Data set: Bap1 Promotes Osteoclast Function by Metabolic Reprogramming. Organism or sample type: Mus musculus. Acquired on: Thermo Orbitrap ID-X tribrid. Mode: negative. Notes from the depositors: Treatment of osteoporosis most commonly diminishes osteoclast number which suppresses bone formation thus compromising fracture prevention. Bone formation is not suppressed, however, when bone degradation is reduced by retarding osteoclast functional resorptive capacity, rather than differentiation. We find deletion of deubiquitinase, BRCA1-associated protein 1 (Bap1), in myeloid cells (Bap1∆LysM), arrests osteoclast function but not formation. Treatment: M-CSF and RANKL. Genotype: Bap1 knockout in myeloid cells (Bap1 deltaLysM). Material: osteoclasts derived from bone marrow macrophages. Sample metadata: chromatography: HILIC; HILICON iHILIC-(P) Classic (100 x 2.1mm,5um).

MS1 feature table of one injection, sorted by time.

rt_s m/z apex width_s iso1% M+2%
119 226.049 5.9e3 16 - -
119 161.009 4.8e3 14 - -
119 141.021 2.9e3 34 - -
119 93.972 2.7e3 16 - -
119 205.029 2.6e3 23 - -
119 69.009 1.9e3 22 - -
119 137.061 1.8e3 18 - -
119 187.061 1.6e3 27 - -
119 83.026 1.6e3 27 - -
121 114.936 3.0e4 12 - -
121 447.949 6.3e3 27 38 -
121 162.023 4.7e3 16 - -
121 151.958 2.3e3 16 - -
123 447.954 8.9e3 23 27 -
123 429.944 4.6e3 25 - -
123 350.108 4.5e3 36 27 -
123 235.040 3.9e3 9 - -
123 503.122 3.1e3 23 - -
123 131.010 2.2e3 22 - -
123 191.020 2.0e3 14 - -
123 189.077 2.0e3 31 - -
123 428.945 1.9e3 21 - -
125 114.936 3.6e4 36 - -
125 143.035 3.3e4 16 6 -
125 111.020 2.3e4 18 - -
125 121.041 1.2e4 28 - -
125 99.045 9.8e3 29 - -
125 155.010 5.7e3 20 - -
125 215.023 3.1e3 18 - -
125 151.040 2.6e3 38 - -
125 462.192 2.4e3 11 - -
125 116.960 2.2e3 58 - -
125 158.126 2.1e3 16 - -
125 403.945 1.8e3 13 - -
126 574.131 2.6e3 23 - -
128 155.002 4.0e4 39 - -
128 74.025 1.9e4 16 - -
128 99.020 1.9e4 18 - -
128 79.957 3.3e3 11 - -
128 122.985 2.4e3 11 - -
128 326.995 2.2e3 13 - -
128 235.933 2.0e3 34 - -
128 327.996 1.7e3 20 - -
130 116.035 3.3e4 14 - -
130 129.032 4.7e3 27 - -
130 303.027 3.0e3 18 - -
130 78.959 1.9e3 32 - -
130 136.991 1.6e3 29 - -
130 120.045 1.5e3 53 - -
132 124.991 2.6e4 16 - -
132 93.019 3.5e3 79 - -
132 94.985 2.4e3 22 - -
132 105.046 1.8e3 85 - -
132 148.051 1.6e3 13 - -
132 131.071 1.6e3 27 - -
134 171.066 2.1e4 23 9 -
134 127.076 6.4e3 16 - -
134 294.029 5.8e3 15 - -
134 327.998 3.5e3 13 - -
134 279.060 3.1e3 20 - -
134 126.056 2.8e3 48 - -
134 126.020 2.7e3 43 - -
134 339.122 2.7e3 11 - -
134 462.195 2.5e3 29 - -
134 212.018 2.5e3 15 - -
134 185.155 2.0e3 116 - -
134 100.926 1.6e3 16 - -
134 128.044 1.6e3 9 - -
135 165.019 1.7e4 11 - -
135 325.967 4.1e3 20 - -
135 185.118 2.4e3 69 - -
135 101.036 2.1e3 67 - -
135 253.050 2.1e3 29 - -
135 302.001 2.1e3 38 - -
135 239.059 2.0e3 7 - -
135 123.020 1.7e3 29 - -
135 147.056 1.7e3 31 - -
135 105.970 1.7e3 14 - -
135 135.020 1.3e3 11 - -
135 156.945 1.3e3 11 - -
135 126.987 1.3e3 14 - -
137 119.035 1.2e4 25 - -
137 150.017 5.4e3 25 - -
137 144.030 4.6e3 29 - -
137 182.013 4.1e3 22 - -
137 249.063 2.7e3 13 - -
137 328.045 2.6e3 27 - -
137 236.035 2.1e3 13 - -
137 257.925 1.8e3 18 - -
137 145.087 1.5e3 49 - -
137 128.030 1.3e3 25 - -
139 75.009 3.4e4 38 - -
139 93.010 2.7e4 30 - -
139 166.027 1.4e4 13 - -
139 193.038 7.0e3 16 - -
139 258.921 5.8e3 16 - -
139 176.002 4.4e3 25 - -
139 175.018 3.6e3 18 - -
139 137.024 3.3e3 22 - -
139 339.124 2.8e3 20 - -
139 336.899 2.7e3 9 - -
139 325.184 2.6e3 77 - -
139 257.078 1.8e3 16 - -
139 83.014 1.6e3 23 - -
139 179.056 1.3e3 18 - -
141 135.050 6.9e3 14 - -
141 299.202 4.8e3 20 - -
141 309.109 3.2e3 31 - -
141 256.059 2.3e3 23 - -
141 135.031 2.1e3 13 - -
141 288.109 1.9e3 9 - -
143 116.035 1.9e4 27 - -
143 107.036 9.9e3 11 - -
143 303.234 3.4e3 13 - -
143 301.217 3.2e3 9 - -
143 141.021 3.0e3 14 - -
143 325.968 2.9e3 5 - -
143 103.004 2.7e3 60 - -
143 255.089 2.6e3 16 - -
143 204.045 1.7e3 21 - -
143 154.051 1.7e3 143 - -
143 215.056 1.7e3 7 - -
143 211.098 1.5e3 16 - -
144 189.040 8.9e3 27 - -
144 140.919 8.2e3 29 - -
144 227.961 4.2e3 23 - -
144 167.851 4.1e3 23 - -
144 87.004 2.3e3 88 - -
144 149.047 2.2e3 23 - -
144 225.055 1.8e3 16 - -
144 152.072 1.8e3 62 - -
144 213.077 1.8e3 51 - -
144 140.072 1.4e3 56 - -
146 137.986 2.1e4 29 9 -
146 300.040 5.7e3 58 - -
146 124.052 2.3e3 73 - -
146 100.004 2.1e3 84 - -
146 165.067 1.8e3 91 - -
146 117.046 1.7e3 92 - -
146 84.028 1.2e3 23 - -
148 128.034 3.8e4 5 - -
148 395.133 2.7e4 12 12 -
148 134.051 1.0e4 18 - -
148 585.346 1.0e4 9 45 -
148 288.072 7.8e3 20 - -
148 180.842 6.0e3 18 - -
148 134.052 5.6e3 18 - -
148 178.844 5.5e3 20 - -
148 134.054 3.7e3 16 - -
148 130.041 3.6e3 74 - -
148 134.053 2.9e3 16 - -
148 253.087 2.5e3 42 - -
148 447.043 2.3e3 16 - -
148 285.271 2.0e3 42 - -
148 134.041 2.0e3 18 - -
148 155.035 1.6e3 65 - -
148 133.066 1.6e3 61 - -
148 245.093 1.5e3 49 - -
148 158.061 1.3e3 18 - -
150 326.111 3.4e4 14 10 -
150 533.189 2.5e4 12 25 -
150 348.013 1.4e4 14 - -
150 346.015 1.1e4 14 20 -
150 541.175 1.0e4 11 26 -
150 312.095 7.1e3 18 - -
150 534.187 5.2e3 11 - -
150 169.849 4.8e3 22 - -
150 96.960 2.8e3 52 - -
150 540.179 2.7e3 9 - -
150 370.064 2.5e3 18 - -
150 417.115 2.4e3 7 - -
150 141.092 2.3e3 23 - -
150 366.014 1.8e3 14 - -
150 255.197 1.4e3 32 - -
152 134.044 2.1e4 14 - -
152 533.184 2.0e4 12 31 -
152 134.051 1.4e4 16 18 21
152 142.917 7.9e3 29 - -
152 541.169 6.9e3 12 - -
152 329.085 3.6e3 14 - -
152 637.164 3.1e3 12 - -
152 215.971 2.8e3 12 - -
152 77.014 2.8e3 45 - -
152 136.077 2.2e3 14 - -
152 209.024 1.6e3 34 - -
152 315.083 1.6e3 14 - -
152 96.979 1.5e3 54 - -
152 160.949 1.4e3 40 - -
152 244.002 1.3e3 12 - -
152 199.061 1.2e3 33 - -
153 92.025 2.4e4 16 - -
153 173.497 7.8e3 16 - -
153 448.039 7.8e3 20 41 -
153 213.974 3.6e3 14 - -
153 477.180 3.3e3 7 - -
153 134.058 3.2e3 14 - -
153 304.063 3.1e3 16 - -
153 225.972 2.8e3 29 - -
153 555.171 1.9e3 9 - -
153 331.078 1.6e3 18 - -
153 170.046 1.5e3 22 - -
153 109.942 1.4e3 20 - -
155 448.042 7.5e3 22 43 -
155 120.067 3.2e3 29 - -
155 133.041 2.8e3 100 - -
155 134.060 1.9e3 14 - -
155 135.066 1.7e3 44 - -
155 87.020 1.7e3 40 - -
155 175.047 1.7e3 40 - -
157 91.040 2.9e4 13 - -
157 99.926 1.2e4 47 - -
157 504.138 3.1e3 13 - -
157 141.020 2.4e3 14 - -
157 118.927 2.3e3 35 - -
157 199.098 2.1e3 63 - -
157 151.061 2.1e3 16 - -
157 254.698 2.0e3 27 - -
157 97.030 2.0e3 88 - -
157 344.036 2.0e3 20 - -
157 197.043 1.9e3 13 - -
157 107.050 1.7e3 20 - -
157 184.098 1.3e3 33 - -
159 91.030 3.1e4 84 - -
159 145.051 9.3e3 15 - -
159 504.133 2.9e3 18 - -
159 342.097 2.2e3 40 - -
159 117.037 2.2e3 22 - -
159 88.988 1.9e3 71 - -
159 196.073 1.8e3 13 - -
159 317.160 1.6e3 25 - -
159 255.241 1.3e3 26 - -
159 122.061 1.3e3 58 - -
160 95.980 3.1e4 22 - -
160 227.970 2.3e3 36 - -
160 235.954 2.1e3 44 - -
160 115.030 1.6e3 136 - -
160 327.996 1.3e3 11 - -
162 154.947 1.3e4 65 - -
162 121.041 1.2e4 75 - -
162 172.958 1.1e4 43 - -
162 155.947 1.8e3 20 - -
162 77.970 1.8e3 70 - -
162 227.093 1.8e3 87 - -
162 309.119 1.6e3 15 - -
162 134.061 1.4e3 7 - -
164 116.934 1.8e4 17 - -
164 284.268 1.3e4 123 - -
164 147.030 6.8e3 47 - -
164 168.067 1.5e3 13 - -
164 227.129 1.3e3 43 - -
166 130.931 2.5e4 15 - -
166 74.025 2.0e4 22 - -
166 251.079 1.9e4 15 12 -
166 136.891 1.4e4 7 - -
166 117.929 1.0e4 58 - -
166 324.987 8.4e3 15 - -
166 140.986 6.9e3 108 - -
166 272.883 6.6e3 20 - -
166 114.934 4.3e3 38 - -
166 306.058 2.8e3 11 - -
166 286.068 2.7e3 7 - -
166 396.072 2.1e3 13 - -
166 152.035 2.0e3 31 - -
166 270.102 1.9e3 29 - -
166 237.092 1.7e3 40 - -
166 155.108 1.5e3 13 - -
166 205.072 1.5e3 20 - -
166 145.041 1.4e3 15 - -
168 98.025 2.1e4 31 - -
168 99.926 1.7e4 22 - -
168 252.884 3.4e3 35 - -
168 156.001 2.7e3 98 - -
168 184.061 1.7e3 38 - -
168 306.022 1.4e3 28 - -
168 176.895 1.4e3 15 - -
168 125.097 1.4e3 17 - -
168 131.071 1.3e3 18 - -
170 322.989 6.8e3 17 - -
172 254.882 3.2e3 33 - -
172 103.015 2.5e3 31 - -
172 248.080 2.4e3 47 - -
172 140.035 2.4e3 58 - -
172 273.135 2.4e3 93 - -
172 245.078 2.1e3 13 - -
172 153.868 1.9e3 37 - -
172 138.056 1.7e3 47 - -
172 153.092 1.7e3 33 - -
172 99.009 1.5e3 22 - -
172 172.098 1.4e3 44 - -
172 159.103 1.3e3 11 - -
173 302.066 2.0e4 18 11 35
173 196.065 1.5e4 9 - -
173 195.906 6.7e3 33 - -
173 192.911 2.6e3 26 - -
173 440.872 2.5e3 18 - -
173 350.109 2.3e3 17 - -
173 267.183 2.1e3 11 - -
173 228.205 1.7e3 89 - -
173 100.926 1.7e3 29 - -
173 383.013 1.6e3 11 - -
173 200.056 1.5e3 11 - -
173 131.046 1.4e3 22 - -
173 156.946 1.3e3 24 - -
175 97.066 2.7e3 101 - -
175 136.863 2.7e3 13 - -
175 281.055 2.2e3 9 - -
175 241.108 2.0e3 112 - -
175 296.100 1.4e3 17 - -
177 244.094 3.0e3 42 - -
177 170.024 2.8e3 22 - -
177 138.890 2.7e3 37 - -
177 215.056 2.1e3 83 - -
177 283.068 2.0e3 13 - -
177 213.150 1.9e3 92 - -
179 135.895 3.7e4 33 6 30
179 132.900 1.5e4 51 - -
179 193.072 3.1e3 13 - -
179 333.916 2.7e3 76 - -
179 195.045 1.5e3 13 - -
179 196.073 1.4e3 37 - -
181 167.837 4.7e3 35 - -
181 229.049 4.3e3 20 - -
181 74.962 1.5e3 42 - -
181 278.929 1.4e3 24 - -
183 74.025 1.8e4 16 - -
183 169.834 4.9e3 27 - -
183 233.103 2.4e3 37 - -
183 149.046 2.1e3 40 - -
183 169.062 1.7e3 78 - -
183 171.832 1.6e3 44 - -
183 196.903 1.4e3 31 - -
184 312.908 1.8e4 67 32 42
184 147.030 6.3e3 71 - -
184 257.925 4.3e3 49 - -
184 166.009 3.7e3 31 - -
184 245.103 2.4e3 53 - -
184 94.013 1.7e3 49 - -
184 119.947 1.5e3 40 - -
184 239.060 1.5e3 18 - -
184 154.062 1.4e3 26 - -
184 220.147 1.3e3 22 - -
186 330.919 3.8e4 76 20 -
186 162.042 2.4e4 16 7 -
186 130.931 2.0e4 27 - -
186 196.065 1.9e4 18 - -
186 258.921 1.8e4 67 - -
186 116.934 1.4e4 9 - -
186 297.193 1.2e4 13 15 -
186 132.954 1.0e4 15 - -
186 329.923 8.2e3 76 - -
186 119.036 4.5e3 16 - -
186 434.893 3.5e3 27 30 -
186 238.109 3.3e3 65 - -
186 336.898 3.2e3 35 - -
186 440.874 2.9e3 27 - -
186 306.076 2.7e3 18 - -
186 259.921 2.7e3 74 - -
186 433.896 2.4e3 37 - -
186 417.178 2.2e3 15 - -
186 182.023 2.0e3 44 - -
186 297.153 1.9e3 64 - -
186 177.077 1.8e3 44 - -
186 200.016 1.8e3 16 - -
186 94.005 1.6e3 35 - -
186 229.108 1.6e3 47 - -
186 227.165 1.5e3 85 - -
186 302.928 1.4e3 7 - -
188 99.020 1.3e4 9 - -
188 232.925 7.4e3 49 - -
188 286.912 4.7e3 38 - -
188 141.021 3.7e3 48 - -
188 198.018 3.4e3 20 - -
188 185.057 2.2e3 91 - -
188 156.998 2.2e3 101 - -
188 257.140 1.8e3 98 - -
188 351.102 1.5e3 20 - -
188 205.072 1.3e3 33 - -
188 199.007 1.2e3 11 - -
190 77.970 1.7e3 15 - -
192 93.010 3.3e4 62 - -
192 98.025 1.6e4 36 - -
192 332.916 1.5e4 67 - -
192 311.169 3.2e3 48 - -
192 380.905 2.4e3 55 - -
192 186.114 1.9e3 109 - -
192 178.062 1.7e3 27 - -
192 243.160 1.6e3 40 - -
194 200.048 1.1e4 7 - -
194 187.072 9.2e3 40 - -
194 117.030 4.3e3 44 - -
194 325.184 3.8e3 33 - -
194 134.898 2.1e3 37 - -
194 315.905 1.6e3 49 - -
194 151.040 1.5e3 24 - -
194 182.989 1.4e3 55 - -
195 132.868 2.2e4 31 - -
195 203.051 4.3e3 15 - -
195 199.038 4.0e3 16 - -
195 269.051 3.2e3 13 - -
195 164.076 3.0e3 9 - -
